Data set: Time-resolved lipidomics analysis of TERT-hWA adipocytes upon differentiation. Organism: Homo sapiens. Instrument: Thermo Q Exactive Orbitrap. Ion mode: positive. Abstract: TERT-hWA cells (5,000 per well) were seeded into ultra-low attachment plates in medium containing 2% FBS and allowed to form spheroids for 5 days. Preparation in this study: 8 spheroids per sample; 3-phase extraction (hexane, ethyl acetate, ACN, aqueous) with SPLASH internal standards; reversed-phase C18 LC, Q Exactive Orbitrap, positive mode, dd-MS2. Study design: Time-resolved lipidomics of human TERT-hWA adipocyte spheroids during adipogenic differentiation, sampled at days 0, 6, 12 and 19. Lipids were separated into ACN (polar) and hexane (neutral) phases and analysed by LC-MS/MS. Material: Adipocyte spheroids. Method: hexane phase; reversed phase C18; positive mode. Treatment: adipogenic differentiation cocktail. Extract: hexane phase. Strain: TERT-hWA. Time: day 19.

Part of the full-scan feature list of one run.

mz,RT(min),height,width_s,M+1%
278.269,5.75,3.3e4,30,-
379.282,5.75,3.1e4,65,-
324.275,5.75,3.0e4,27,-
338.254,5.75,2.7e4,27,-
550.390,5.79,1.8e5,11,-
442.332,5.79,1.5e5,8,-
470.364,5.79,1.3e5,8,-
425.305,5.79,1.2e5,14,-
449.324,5.79,6.5e4,22,-
494.831,5.79,5.7e4,558,-
478.410,5.79,5.4e4,62,-
416.813,5.79,4.8e4,382,-
514.876,5.79,2.7e4,59,-
562.366,5.83,2.9e5,54,-
567.322,5.83,1.3e5,57,52
426.842,5.83,6.8e4,531,-
359.254,5.83,6.0e4,478,-
1131.617,5.83,5.6e4,14,-
350.822,5.83,3.3e4,80,-
280.175,5.83,3.0e4,59,-
421.372,5.83,2.9e4,16,-
283.973,5.83,2.5e4,16,-
436.367,5.88,2.7e4,19,-
478.178,5.93,2.0e5,49,43
518.376,5.93,8.6e4,59,-
405.300,5.93,6.3e4,43,-
566.176,5.93,6.2e4,13,-
371.101,5.93,4.2e4,76,-
1103.623,5.93,3.8e4,14,80
335.221,5.93,2.7e4,11,-
418.810,5.93,2.3e4,22,-
491.349,5.97,4.5e4,49,-
955.570,6.02,9.3e4,13,-
934.642,6.02,7.1e4,11,-
583.295,6.02,5.1e4,54,-
508.857,6.02,4.1e4,357,-
427.282,6.02,4.0e4,62,-
536.453,6.02,2.6e4,35,-
546.408,6.06,1.4e5,51,36
385.235,6.06,2.6e4,75,-
